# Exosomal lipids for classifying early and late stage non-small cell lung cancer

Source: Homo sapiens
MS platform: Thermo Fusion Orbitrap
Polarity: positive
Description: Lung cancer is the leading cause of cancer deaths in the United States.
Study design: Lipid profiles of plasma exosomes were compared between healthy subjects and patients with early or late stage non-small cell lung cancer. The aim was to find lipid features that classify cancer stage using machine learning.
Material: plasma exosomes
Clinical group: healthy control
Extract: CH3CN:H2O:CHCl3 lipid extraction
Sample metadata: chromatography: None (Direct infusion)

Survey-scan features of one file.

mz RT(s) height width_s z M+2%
1057.928 324 5.1e4 38 - -
797.742 329 5.5e4 194 - -
242.211 329 5.5e4 172 - -
572.845 335 8.1e4 135 - -
283.190 335 6.3e4 269 - -
437.186 335 6.0e4 92 - -
472.902 335 5.3e4 86 - -
641.149 335 5.3e4 81 - -
225.148 335 4.4e4 75 - -
605.067 340 7.9e4 118 - -
520.340 340 5.9e4 226 - -
576.051 340 5.8e4 70 - -
906.846 340 5.4e4 81 - -
278.211 345 5.5e4 43 - -
356.069 351 4.6e4 32 - -
828.713 356 5.9e4 92 - -
777.123 362 4.6e4 48 - -
855.741 367 2.2e5 43 - -
1330.068 367 7.5e4 291 - -
713.422 367 6.3e4 151 - -
898.798 367 5.3e4 59 - -
732.610 367 5.0e4 129 - -
634.418 372 6.1e4 43 3 -
649.428 372 6.0e4 59 - -
433.331 372 5.3e4 151 - -
310.238 372 4.7e4 81 - -
640.833 378 8.4e4 70 - -
688.551 378 5.9e4 70 - -
313.971 378 5.8e4 118 - -
573.161 378 5.7e4 43 - -
465.218 378 5.6e4 70 - -
352.898 383 5.1e4 48 - -
173.449 389 1.5e5 70 - -
891.820 389 4.9e4 59 - -
694.832 389 4.4e4 70 - -
789.619 394 1.5e5 70 - -
413.266 394 5.6e4 86 - -
600.394 394 5.1e4 118 - -
693.637 399 6.7e4 145 - -
265.180 399 5.6e4 145 - -
371.316 405 5.7e4 232 - -
225.148 405 5.3e4 38 - -
356.069 405 4.8e4 59 - -
761.588 410 6.0e5 27 - -
855.741 410 1.9e5 86 - -
186.149 410 5.8e4 145 - -
561.041 410 5.6e4 38 - -
185.117 410 4.9e4 27 - -
701.410 415 5.6e4 145 - -
251.164 415 5.5e4 48 - -
441.298 415 5.2e4 65 - -
810.601 421 1.2e6 92 - -
826.698 426 5.1e4 140 - -
366.373 432 6.8e4 108 - -
611.184 432 6.4e4 264 - -
410.472 432 5.8e4 258 - -
792.590 432 5.3e4 81 - -
789.619 437 1.3e5 38 - -
729.591 437 6.0e4 280 - -
799.669 437 4.9e4 54 - -
851.789 442 6.8e5 102 - -
816.703 442 6.5e4 129 - -
474.291 442 6.2e4 205 - -
415.254 442 6.0e4 108 - -
540.535 442 5.9e4 172 - -
805.555 442 5.7e4 65 - -
279.232 442 5.1e4 48 - -
761.588 448 5.9e5 70 - -
430.265 448 6.8e4 167 - -
893.699 448 6.4e4 124 - -
786.657 448 6.1e4 97 - -
242.211 448 5.9e4 199 - -
531.468 448 5.6e4 54 - -
634.418 448 5.5e4 54 - -
485.290 448 5.2e4 81 - -
173.449 453 1.3e5 102 - -
929.757 453 6.4e4 420 - -
732.610 453 5.8e4 59 - -
760.218 453 4.8e4 43 - -
906.848 459 5.5e4 38 - -
723.684 459 5.0e4 38 - -
828.713 459 5.0e4 32 - -
789.619 464 1.4e5 70 - -
561.041 464 5.1e4 48 - -
810.601 469 1.2e6 38 - -
652.412 469 6.7e4 97 - -
575.716 469 6.7e4 59 - -
384.223 469 5.9e4 92 - -
582.458 469 5.2e4 92 - -
538.431 469 5.1e4 75 - -
714.618 469 4.9e4 32 - -
926.817 475 1.5e5 43 - -
590.726 475 5.3e4 92 - -
879.741 480 7.5e5 92 - -
924.801 480 2.5e5 70 - -
897.731 480 6.9e4 43 - -
776.599 480 6.7e4 97 - -
904.591 480 6.5e4 237 - -
193.159 480 5.5e4 43 - -
853.804 480 5.5e4 59 - -
907.713 480 4.8e4 32 - -
605.402 485 7.4e4 118 - -
626.844 485 6.1e4 70 - -
651.866 491 5.2e4 27 - -
472.902 496 7.0e4 135 - -
436.870 502 5.9e4 135 - -
356.069 507 4.9e4 92 - -
329.243 507 4.5e4 54 - -
596.899 507 4.5e4 27 - -
879.741 512 6.3e5 22 - -
676.864 512 8.7e4 162 - -
558.857 512 6.5e4 97 - -
693.637 512 5.2e4 54 - -
855.741 518 2.0e5 54 - -
634.753 518 6.5e4 43 - -
518.317 518 5.5e4 70 - -
278.211 518 5.0e4 59 - -
810.601 523 1.1e6 59 - -
924.801 523 2.3e5 38 - -
853.803 523 5.7e4 43 - -
822.482 523 5.5e4 32 - -
1321.161 523 5.1e4 32 - -
906.825 523 5.1e4 81 - -
965.784 523 4.4e4 27 - -
761.588 529 6.2e5 75 - -
640.833 539 8.0e4 167 - -
515.891 539 6.1e4 59 - -
465.218 539 5.8e4 145 - -
422.882 539 5.4e4 92 - -
512.504 550 5.4e4 32 - -
1325.266 550 5.4e4 54 - -
520.340 550 5.3e4 32 - -
714.618 550 4.8e4 38 - -
688.551 550 4.5e4 70 - -
652.412 561 5.8e4 92 - -
413.266 561 5.3e4 92 - -
194.147 561 5.3e4 118 - -
855.741 566 1.8e5 48 - -
675.544 566 5.9e4 194 - -
265.180 572 6.3e4 75 - -
282.191 572 6.1e4 38 - -
295.190 572 6.1e4 54 - -
883.772 572 5.5e4 65 - -
433.331 572 4.9e4 38 - -
567.892 577 6.9e4 145 - -
669.180 577 5.3e4 75 - -
709.136 577 5.2e4 22 - -
583.879 588 6.1e4 54 - -
810.601 593 1.2e6 75 - -
1324.262 593 6.2e4 65 - -
786.656 593 5.9e4 65 - -
207.138 593 5.4e4 70 - -
624.236 593 5.3e4 43 - -
683.490 604 5.9e4 38 - -
297.170 604 5.2e4 48 - -
